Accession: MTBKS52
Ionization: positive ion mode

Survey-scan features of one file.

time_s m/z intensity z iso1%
916 633.393 2.1e1 - -
916 525.493 1.7e1 - -
916 465.256 1.6e1 - -
916 636.604 3.7e1 - -
916 632.566 3.4e1 1 56
916 634.577 3.1e1 - -
916 973.494 2.7e1 - -
916 100.963 2.1e1 - -
916 256.909 2.1e1 - -
916 504.417 2.0e1 - -
916 156.989 2.0e1 - -
917 602.517 3.1e1 - -
917 563.500 2.7e1 - -
917 644.569 2.3e1 - -
917 656.561 1.8e1 - -
917 621.583 1.7e1 - -
917 101.513 5.2e1 - -
917 553.516 2.6e1 - -
917 600.367 2.2e1 - -
917 691.633 2.2e1 - -
917 586.498 2.0e1 - -
917 974.469 1.6e1 - -
918 580.550 5.8e1 - -
918 526.504 3.4e1 - -
918 313.265 3.3e1 - -
918 614.510 2.9e1 - -
918 555.543 2.5e1 - -
918 113.522 1.9e1 - -
918 559.095 6.8e1 - -
918 423.292 5.4e1 - -
918 664.620 2.6e1 - -
918 641.212 2.1e1 - -
918 338.326 2.0e1 - -
919 560.102 4.9e1 - -
919 566.523 4.6e1 - -
919 592.234 3.7e1 - -
919 595.560 3.1e1 - -
919 662.600 3.0e1 - -
919 968.507 1.5e1 - -
919 114.019 3.0e1 - -
919 413.246 2.5e1 - -
919 688.624 2.3e1 - -
919 651.605 2.2e1 - -
920 141.960 7.1e1 - -
920 186.979 7.0e1 - -
920 524.480 5.3e1 - -
920 113.969 4.6e1 - -
920 604.544 4.2e1 - -
920 568.542 3.9e1 - -
920 138.982 3.2e1 - -
920 630.559 3.0e1 - -
920 609.563 2.1e1 - -
920 229.136 1.5e1 - -
920 712.619 1.4e1 - -
920 147.952 1.4e1 - -
920 828.474 4.3e1 - -
920 648.590 3.9e1 - -
920 618.558 3.4e1 - -
920 453.763 3.2e1 - -
920 146.985 2.7e1 - -
920 540.407 2.1e1 - -
920 629.536 1.8e1 - -
920 663.605 1.6e1 - -
921 596.566 3.9e1 - -
921 595.545 2.6e1 - -
921 505.215 2.3e1 - -
921 623.589 2.2e1 - -
921 647.590 2.1e1 - -
921 244.884 1.4e1 - -
921 552.518 6.0e1 - -
921 620.570 4.7e1 - -
921 100.962 2.8e1 - -
921 638.629 2.7e1 - -
921 117.965 2.6e1 - -
921 591.543 2.2e1 - -
921 600.512 2.1e1 - -
921 480.422 2.0e1 - -
922 427.276 6.6e1 - -
922 508.455 4.4e1 - -
922 563.489 3.1e1 - -
922 537.481 2.9e1 - -
922 468.425 2.0e1 - -
922 470.453 2.0e1 - -
922 646.406 1.7e1 - -
922 512.489 5.1e1 - -
922 588.514 4.6e1 - -
922 142.992 4.4e1 - -
922 616.542 3.5e1 - -
922 658.577 2.3e1 - -
922 625.614 1.8e1 - -
922 600.380 1.7e1 - -
923 606.556 5.0e1 - -
923 522.471 4.9e1 - -
923 786.426 1.7e1 - -
923 664.616 3.1e1 - -
923 541.519 1.9e1 - -
923 256.906 1.5e1 - -
924 101.077 6.6e1 - -
924 165.991 4.8e1 - -
924 624.601 3.9e1 - -
924 586.491 3.6e1 - -
924 549.485 2.9e1 - -
924 146.982 2.8e1 - -
924 337.261 2.8e1 - -
924 783.532 1.7e1 - -
924 590.530 4.8e1 - -
924 546.470 4.5e1 - -
924 335.300 3.0e1 - -
924 676.590 2.3e1 - -
924 167.989 2.0e1 - -
924 492.427 1.8e1 - -
924 647.388 1.4e1 - -
925 622.576 4.8e1 - -
925 510.475 4.3e1 - -
925 496.459 3.8e1 - -
925 138.983 2.9e1 - -
925 702.609 2.2e1 - -
925 544.443 2.1e1 - -
925 704.647 2.1e1 - -
925 687.610 1.9e1 - -
925 599.367 1.8e1 - -
925 552.511 6.9e1 - -
925 554.518 4.2e1 - -
925 614.509 3.0e1 - -
925 140.959 2.3e1 - -
925 527.504 1.7e1 - -
926 140.996 8.3e1 - -
926 562.492 5.8e1 - -
926 733.396 5.8e1 1 44
926 616.538 4.1e1 - -
926 662.611 3.8e1 - -
926 646.579 3.5e1 - -
926 158.967 3.2e1 - -
926 245.877 3.1e1 - -
926 579.538 3.0e1 - -
926 666.619 2.8e1 - -
926 775.412 2.7e1 - -
926 533.454 1.5e1 - -
926 141.960 8.3e1 - -
926 580.546 5.6e1 - -
926 383.262 5.1e1 - -
926 482.444 4.2e1 - -
926 568.540 3.9e1 - -
926 635.590 3.3e1 - -
926 644.558 2.7e1 - -
926 413.243 2.3e1 - -
927 512.494 3.6e1 - -
927 511.472 2.3e1 - -
927 156.993 2.2e1 - -
927 384.252 2.1e1 - -
927 604.540 5.6e1 - -
927 145.959 4.4e1 - -
927 650.612 4.1e1 - -
927 551.502 4.0e1 - -
927 518.434 2.3e1 - -
927 468.429 1.8e1 - -
927 716.646 1.8e1 - -
927 730.676 1.7e1 - -
927 102.131 1.6e1 - -
928 620.574 5.4e1 - -
928 602.535 4.2e1 - -
928 607.563 3.1e1 - -
928 628.540 2.6e1 - -
928 514.504 2.0e1 - -
928 599.379 1.9e1 - -
928 715.134 1.8e1 - -
928 137.967 1.4e1 - -
929 526.499 5.0e1 - -
929 498.463 3.8e1 - -
929 619.555 2.8e1 - -
929 241.881 2.5e1 - -
929 163.996 1.5e1 - -
929 594.555 6.0e1 - -
929 524.489 5.7e1 - -
929 560.481 5.0e1 - -
929 563.493 3.1e1 - -
929 586.499 2.9e1 - -
929 482.434 2.5e1 - -
929 575.490 2.5e1 - -
929 621.567 2.4e1 - -
929 712.645 1.6e1 - -
930 550.496 6.8e1 - -
930 534.470 4.6e1 - -
930 630.565 3.4e1 - -
930 676.631 2.8e1 - -
930 284.905 2.7e1 - -
930 623.574 2.3e1 - -
930 559.342 1.7e1 - -
930 581.554 3.2e1 - -
930 661.601 2.4e1 - -
930 533.463 1.8e1 - -
931 548.486 6.3e1 - -
931 537.486 3.0e1 - -
931 521.458 2.6e1 - -
931 229.140 1.4e1 - -
931 590.529 5.0e1 - -
931 510.472 4.8e1 - -
931 522.478 4.8e1 - -
931 427.277 3.3e1 - -
931 424.294 2.1e1 - -
